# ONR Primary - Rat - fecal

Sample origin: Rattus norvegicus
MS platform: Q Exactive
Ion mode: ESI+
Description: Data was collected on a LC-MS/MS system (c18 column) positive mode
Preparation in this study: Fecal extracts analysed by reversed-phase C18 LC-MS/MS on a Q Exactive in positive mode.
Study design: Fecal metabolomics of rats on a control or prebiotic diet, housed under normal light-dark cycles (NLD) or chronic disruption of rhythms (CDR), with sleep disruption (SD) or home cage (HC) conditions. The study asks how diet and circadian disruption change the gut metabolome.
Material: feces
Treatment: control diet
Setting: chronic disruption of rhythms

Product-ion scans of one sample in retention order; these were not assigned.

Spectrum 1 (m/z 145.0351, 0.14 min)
62.930, 3%
84.960, 73%
85.963, 3%
97.008, 4%
102.970, 13%
103.956, 4%
121.966, 41%
122.019, 100%
126.956, 3%
145.035, 3%

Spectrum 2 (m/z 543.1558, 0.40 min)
159.028, 100%
160.030, 2%
174.039, 24%
275.075, 19%
290.086, 8%
291.068, 15%

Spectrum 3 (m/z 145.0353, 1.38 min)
72.081, 6%
84.960, 44%
97.008, 5%
102.970, 8%
121.966, 16%
122.019, 100%

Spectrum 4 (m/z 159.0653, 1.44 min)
57.034, 21%
72.937, 52%
90.948, 26%
113.964, 100%
117.959, 13%
128.951, 12%
131.974, 32%
146.962, 9%
148.978, 11%
159.066, 10%

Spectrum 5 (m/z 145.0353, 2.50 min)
72.081, 2%
84.960, 45%
85.964, 2%
97.008, 8%
102.970, 8%
103.955, 2%
117.070, 2%
121.966, 33%
122.019, 100%

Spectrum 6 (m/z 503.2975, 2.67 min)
79.019, 2%
86.097, 11%
91.912, 2%
96.979, 2%
503.298, 100%

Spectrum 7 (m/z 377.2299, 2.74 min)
52.020, 2%
86.097, 17%
108.943, 3%
187.940, 4%
221.209, 4%
377.232, 100%

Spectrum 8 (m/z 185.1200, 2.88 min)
69.070, 5%
72.081, 4%
84.960, 100%
86.096, 15%
91.913, 3%
102.970, 15%
120.981, 3%
125.987, 7%
143.997, 15%
162.008, 9%

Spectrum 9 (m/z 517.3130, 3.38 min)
57.036, 2%
105.004, 3%
267.874, 3%
409.273, 12%
410.274, 5%
427.283, 7%
428.285, 7%
517.320, 100%

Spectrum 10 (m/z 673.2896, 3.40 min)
271.145, 4%
285.160, 7%
343.165, 34%
344.173, 100%
345.176, 12%
469.256, 4%
548.209, 4%
673.289, 7%

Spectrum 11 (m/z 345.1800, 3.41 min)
70.066, 7%
83.086, 4%
91.911, 6%
178.084, 6%
190.084, 19%
202.084, 8%
327.134, 5%
327.168, 100%
328.172, 14%
345.177, 73%

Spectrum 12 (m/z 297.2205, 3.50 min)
85.065, 85%
157.102, 39%
171.117, 34%
195.117, 30%
215.143, 46%
223.148, 43%
232.929, 36%
251.180, 41%
279.210, 48%
297.219, 100%

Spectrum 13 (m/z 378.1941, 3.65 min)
133.101, 11%
145.101, 5%
156.077, 2%
159.117, 4%
215.180, 100%
216.183, 10%
261.186, 5%
297.151, 16%
343.158, 5%
361.107, 2%

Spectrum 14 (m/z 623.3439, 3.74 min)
140.068, 12%
299.138, 12%
343.166, 18%
344.172, 14%
348.207, 9%
394.211, 5%
466.234, 100%
467.241, 36%
468.248, 9%
591.317, 17%

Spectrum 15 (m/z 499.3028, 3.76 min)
55.231, 46%
68.799, 35%
78.522, 48%
126.022, 100%
136.755, 40%
174.278, 43%
278.109, 49%
296.452, 42%

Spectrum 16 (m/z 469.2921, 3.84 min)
101.056, 2%
159.086, 2%
180.103, 3%
217.271, 2%
285.161, 3%
343.166, 11%
344.173, 43%
345.146, 36%
345.181, 16%
469.294, 100%

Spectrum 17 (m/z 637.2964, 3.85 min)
212.066, 51%
224.066, 100%
329.124, 22%
345.154, 81%
376.137, 17%
388.137, 28%
389.144, 33%
468.225, 31%
512.214, 58%
637.298, 24%

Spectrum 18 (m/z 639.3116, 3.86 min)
212.066, 59%
224.066, 88%
337.150, 4%
345.155, 100%
346.159, 8%
389.145, 51%
470.240, 16%
514.228, 42%
515.233, 4%
639.317, 11%

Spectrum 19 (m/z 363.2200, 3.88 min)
95.086, 20%
107.086, 8%
119.086, 8%
131.086, 12%
145.102, 9%
161.097, 9%
187.111, 8%
227.142, 8%
345.208, 20%
363.218, 100%

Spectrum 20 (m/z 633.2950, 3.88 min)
137.880, 6%
140.068, 6%
165.012, 7%
341.247, 9%
383.128, 100%
401.139, 36%
408.815, 7%
473.481, 7%
508.213, 33%
607.479, 9%

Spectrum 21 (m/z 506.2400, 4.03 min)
140.068, 6%
171.092, 21%
383.186, 9%
401.200, 9%
419.213, 10%
437.220, 8%
465.218, 24%
483.227, 100%
484.230, 20%
501.237, 9%

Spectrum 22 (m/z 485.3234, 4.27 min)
93.070, 4%
95.086, 4%
107.086, 3%
180.101, 11%
463.777, 3%
467.272, 7%
485.323, 100%

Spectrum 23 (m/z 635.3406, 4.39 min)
148.074, 13%
202.084, 44%
204.063, 14%
206.079, 20%
327.168, 15%
331.163, 100%
332.165, 10%
523.839, 3%
566.552, 2%

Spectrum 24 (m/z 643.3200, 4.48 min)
126.092, 4%
150.092, 11%
162.092, 10%
180.102, 100%
206.081, 15%
275.175, 13%
303.171, 5%
308.112, 3%
431.184, 3%
500.225, 4%

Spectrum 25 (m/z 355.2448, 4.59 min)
81.070, 4%
107.086, 4%
119.086, 4%
159.117, 7%
251.179, 5%
269.190, 8%
337.177, 100%
337.251, 4%
338.181, 14%
355.248, 63%

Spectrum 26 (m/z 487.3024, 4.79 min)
95.086, 13%
110.093, 12%
149.154, 11%
431.038, 15%
487.299, 100%

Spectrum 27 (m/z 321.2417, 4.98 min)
69.070, 8%
109.102, 10%
123.081, 24%
131.085, 9%
149.133, 7%
161.134, 7%
179.143, 80%
265.180, 14%
303.230, 11%
321.241, 100%

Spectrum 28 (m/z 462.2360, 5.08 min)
81.070, 6%
146.058, 9%
216.062, 7%
269.161, 32%
309.156, 6%
334.806, 5%
337.151, 21%
338.159, 10%
346.080, 5%
462.237, 100%

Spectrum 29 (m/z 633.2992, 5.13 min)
224.060, 19%
329.122, 47%
331.139, 25%
341.126, 38%
347.128, 100%
349.144, 60%
365.139, 27%
437.265, 37%
508.211, 14%
633.302, 16%

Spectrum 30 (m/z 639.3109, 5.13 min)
211.059, 4%
212.066, 26%
224.066, 100%
225.070, 6%
313.152, 13%
315.168, 7%
335.134, 64%
336.138, 5%
337.149, 20%
347.135, 24%

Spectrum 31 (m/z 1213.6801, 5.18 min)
148.073, 16%
202.084, 100%
203.088, 4%
313.152, 45%
315.167, 64%
316.170, 6%
325.153, 21%
327.167, 13%
617.332, 7%
619.350, 3%

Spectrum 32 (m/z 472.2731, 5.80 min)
61.093, 7%
80.948, 100%
81.070, 7%
82.945, 11%
193.852, 7%
219.005, 7%
335.046, 7%
431.246, 13%
436.252, 10%
449.257, 35%

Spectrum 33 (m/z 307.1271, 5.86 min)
159.039, 62%
258.085, 3%
307.128, 100%

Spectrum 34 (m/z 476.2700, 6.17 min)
57.070, 5%
120.966, 10%
145.085, 5%
313.274, 29%
415.222, 23%
433.233, 100%
476.275, 17%

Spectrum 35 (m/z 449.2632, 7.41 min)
59.036, 2%
61.040, 2%
123.087, 3%
151.075, 3%
299.195, 22%
386.332, 3%
449.263, 100%

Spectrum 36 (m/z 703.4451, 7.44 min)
70.065, 77%
90.977, 11%
229.155, 100%
230.160, 7%
344.932, 8%
491.878, 7%
553.648, 8%

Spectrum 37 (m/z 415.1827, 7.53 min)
64.978, 13%
90.977, 21%
91.912, 7%
93.098, 5%
104.000, 5%
118.141, 6%
147.930, 6%
193.179, 6%
347.196, 100%
348.200, 9%

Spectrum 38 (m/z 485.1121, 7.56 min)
51.936, 1%
152.809, 2%
388.261, 2%
485.113, 100%

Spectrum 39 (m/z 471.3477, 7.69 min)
179.104, 67%
180.107, 4%
196.168, 4%
285.812, 4%
354.290, 8%
397.307, 6%
399.286, 5%
453.335, 37%
454.342, 6%
471.345, 100%

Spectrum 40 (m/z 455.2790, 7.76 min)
119.086, 7%
141.073, 28%
197.081, 100%
237.113, 8%
413.659, 7%
441.871, 10%

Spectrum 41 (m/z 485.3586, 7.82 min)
90.977, 3%
98.116, 3%
107.052, 3%
112.125, 3%
296.722, 3%
321.278, 3%
344.205, 3%
349.211, 100%
350.216, 23%
485.362, 35%

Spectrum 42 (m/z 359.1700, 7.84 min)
70.920, 6%
72.938, 17%
90.948, 12%
91.054, 8%
295.169, 8%
357.152, 10%
359.166, 100%

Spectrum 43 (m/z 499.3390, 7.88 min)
90.977, 10%
134.085, 1%
158.964, 8%
188.846, 1%
226.951, 6%
299.138, 1%
377.350, 1%
390.001, 1%
415.668, 1%
499.339, 100%

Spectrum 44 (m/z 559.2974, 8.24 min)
73.997, 4%
91.913, 6%
129.898, 5%
206.112, 5%
341.244, 21%
471.178, 5%
491.311, 100%
492.312, 11%
513.292, 19%

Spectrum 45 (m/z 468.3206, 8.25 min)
172.049, 7%
173.057, 2%
213.088, 2%
215.102, 1%
288.186, 1%
319.261, 19%
320.263, 1%
428.061, 1%
457.764, 1%
468.321, 100%

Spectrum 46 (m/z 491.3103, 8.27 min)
82.945, 7%
90.977, 15%
97.050, 6%
177.093, 7%
315.125, 6%
332.838, 7%
341.242, 29%
491.312, 100%

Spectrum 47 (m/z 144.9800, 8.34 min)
62.929, 19%
103.956, 12%
121.966, 100%
144.982, 6%

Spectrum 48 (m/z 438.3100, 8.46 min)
63.914, 6%
116.148, 6%
184.889, 8%
213.088, 8%
289.250, 37%
303.266, 10%
317.248, 6%
376.165, 8%
392.326, 7%
438.310, 100%

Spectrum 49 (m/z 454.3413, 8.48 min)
53.924, 1%
55.017, 1%
148.981, 1%
172.049, 16%
213.088, 2%
255.810, 1%
271.011, 1%
305.281, 10%
430.922, 1%
454.342, 100%

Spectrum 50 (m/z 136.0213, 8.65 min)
66.092, 3%
71.091, 3%
72.103, 3%
91.055, 4%
109.076, 5%
116.056, 3%
126.906, 3%
136.022, 100%

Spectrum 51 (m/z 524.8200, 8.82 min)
60.001, 4%
91.912, 6%
137.965, 5%
184.889, 100%
252.876, 54%
253.877, 5%
320.866, 25%
323.844, 6%
519.211, 6%

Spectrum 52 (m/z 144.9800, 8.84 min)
62.929, 19%
103.956, 12%
121.966, 100%
144.982, 6%

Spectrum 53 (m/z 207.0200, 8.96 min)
115.964, 100%
116.972, 4%
133.975, 34%
156.991, 6%
165.991, 7%
184.001, 10%

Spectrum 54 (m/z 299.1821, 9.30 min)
68.056, 6%
90.977, 43%
162.998, 7%
276.311, 8%
299.183, 100%

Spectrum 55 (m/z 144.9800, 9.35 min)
62.929, 20%
103.956, 12%
121.966, 100%
144.982, 7%

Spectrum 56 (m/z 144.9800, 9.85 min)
62.929, 18%
103.956, 12%
121.966, 100%
144.982, 6%

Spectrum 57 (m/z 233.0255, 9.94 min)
58.955, 6%
80.906, 7%
87.977, 52%
104.008, 100%
147.014, 34%
188.174, 8%
226.146, 7%

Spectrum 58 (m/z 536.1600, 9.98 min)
73.047, 13%
91.057, 26%
149.045, 23%
167.055, 47%
195.970, 13%
263.956, 9%
281.051, 16%
299.061, 100%
300.063, 14%
344.976, 13%

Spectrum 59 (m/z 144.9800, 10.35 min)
62.930, 17%
103.956, 12%
121.966, 100%
144.982, 6%

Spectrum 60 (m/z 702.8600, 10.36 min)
90.977, 51%
158.964, 50%
200.248, 4%
226.952, 100%
287.098, 5%
362.927, 5%
398.130, 5%
428.749, 4%
533.946, 4%
613.639, 5%

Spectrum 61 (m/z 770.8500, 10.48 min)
61.086, 5%
90.977, 43%
158.964, 70%
173.841, 6%
226.952, 100%
397.072, 8%

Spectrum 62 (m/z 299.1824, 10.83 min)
53.236, 6%
61.589, 6%
130.300, 6%
149.730, 8%
150.317, 6%
162.998, 14%
188.721, 7%
262.541, 7%
287.663, 7%
299.183, 100%

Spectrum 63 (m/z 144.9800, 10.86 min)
62.929, 18%
103.956, 12%
121.966, 100%
144.982, 6%

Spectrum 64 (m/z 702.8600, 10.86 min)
62.886, 4%
90.977, 57%
158.964, 58%
193.813, 6%
219.957, 4%
226.951, 100%
294.938, 5%
317.255, 6%
362.926, 16%
572.575, 5%

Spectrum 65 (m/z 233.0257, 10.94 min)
87.977, 47%
104.008, 100%
147.014, 18%
180.810, 5%
205.788, 5%
230.010, 5%

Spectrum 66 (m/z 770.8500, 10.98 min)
90.977, 47%
132.086, 7%
158.964, 69%
226.951, 100%
241.097, 7%
508.003, 8%
631.494, 8%

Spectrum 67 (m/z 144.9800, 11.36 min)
62.930, 20%
103.956, 12%
121.966, 100%
144.982, 6%

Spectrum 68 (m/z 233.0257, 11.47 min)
87.977, 55%
104.008, 100%
105.004, 11%
147.014, 12%
174.160, 6%
210.934, 6%

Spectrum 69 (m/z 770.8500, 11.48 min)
82.092, 5%
90.977, 47%
158.964, 66%
226.952, 100%
459.440, 8%

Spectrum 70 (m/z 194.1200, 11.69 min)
58.066, 16%
62.976, 3%
70.066, 4%
135.044, 44%
194.117, 100%

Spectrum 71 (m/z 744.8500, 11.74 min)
64.978, 65%
90.977, 4%
156.966, 3%
158.964, 4%
200.952, 100%
221.934, 3%
336.928, 25%
367.013, 3%
404.914, 4%
642.060, 4%

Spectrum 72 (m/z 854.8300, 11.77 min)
64.978, 36%
90.977, 13%
91.914, 5%
158.964, 5%
174.953, 100%
200.952, 53%
242.941, 20%
310.928, 36%
378.916, 19%
446.901, 7%

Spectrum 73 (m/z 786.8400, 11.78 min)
64.978, 33%
90.977, 13%
158.965, 7%
174.953, 100%
200.952, 43%
226.951, 4%
242.941, 13%
310.928, 29%
374.399, 4%
378.917, 20%

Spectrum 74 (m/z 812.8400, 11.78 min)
64.978, 53%
90.977, 11%
158.964, 7%
200.952, 100%
226.952, 5%
336.928, 23%
404.914, 7%

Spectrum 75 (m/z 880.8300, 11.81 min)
64.978, 35%
90.977, 9%
158.964, 5%
199.038, 5%
200.952, 100%
336.927, 25%
404.919, 5%
469.099, 4%
496.829, 5%
748.050, 5%

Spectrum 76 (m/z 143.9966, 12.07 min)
62.929, 10%
79.018, 29%
84.960, 100%
88.023, 11%
97.008, 6%
102.970, 17%
103.956, 8%
120.024, 11%
121.966, 73%
122.019, 54%

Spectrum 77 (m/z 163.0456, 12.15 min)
80.945, 16%
84.960, 52%
100.024, 53%
116.966, 37%
118.035, 22%
121.957, 24%
139.982, 94%
140.030, 100%
140.973, 26%
163.046, 74%

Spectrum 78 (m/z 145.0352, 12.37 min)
62.929, 7%
84.960, 28%
97.008, 7%
102.970, 5%
103.956, 5%
104.009, 2%
121.966, 45%
122.019, 100%
126.956, 5%
